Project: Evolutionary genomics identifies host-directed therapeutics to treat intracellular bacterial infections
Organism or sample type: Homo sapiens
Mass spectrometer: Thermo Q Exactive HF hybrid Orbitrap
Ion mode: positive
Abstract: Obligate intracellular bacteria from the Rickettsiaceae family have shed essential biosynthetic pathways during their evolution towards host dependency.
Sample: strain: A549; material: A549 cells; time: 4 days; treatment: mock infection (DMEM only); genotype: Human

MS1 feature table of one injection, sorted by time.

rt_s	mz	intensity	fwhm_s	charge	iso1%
66	254.196	3.4e5	3	-	-
66	245.138	3.1e5	2	-	-
67	211.133	1.6e6	6	1	14
67	229.143	9.9e5	3	-	-
67	205.064	8.0e5	2	-	-
67	227.128	5.7e5	6	-	-
67	221.102	5.4e5	3	-	-
67	331.209	5.1e5	2	-	-
67	263.112	4.2e5	2	-	-
67	153.091	3.0e5	5	-	-
67	267.120	2.9e5	3	-	-
67	179.064	2.6e5	2	-	-
67	285.094	2.5e5	2	-	-
67	296.243	1.7e6	2	-	-
67	280.139	1.3e6	2	-	-
67	62.795	1.3e6	2	-	-
67	109.022	1.2e6	5	-	-
67	246.170	1.0e6	5	-	-
67	156.138	1.0e6	3	-	-
67	62.796	8.6e5	2	-	-
67	268.063	8.5e5	2	-	-
67	109.076	7.0e5	2	-	-
67	233.175	4.3e5	2	-	-
67	198.176	3.3e5	18	-	-
67	219.195	3.2e5	2	-	-
68	191.085	2.3e6	2	-	-
68	227.164	1.2e6	3	-	-
68	146.027	7.7e5	2	-	-
68	282.155	7.1e5	3	-	-
68	144.102	5.8e5	3	-	-
68	276.144	5.6e5	3	-	-
68	258.170	4.7e5	2	-	-
68	175.133	4.1e5	2	-	-
68	224.149	3.7e5	3	-	-
68	173.117	3.6e5	4	-	-
68	148.079	3.3e5	2	-	-
68	413.993	2.3e5	3	-	-
68	314.146	2.3e5	15	-	-
68	110.522	1.6e6	5	-	-
68	324.165	6.4e5	2	-	-
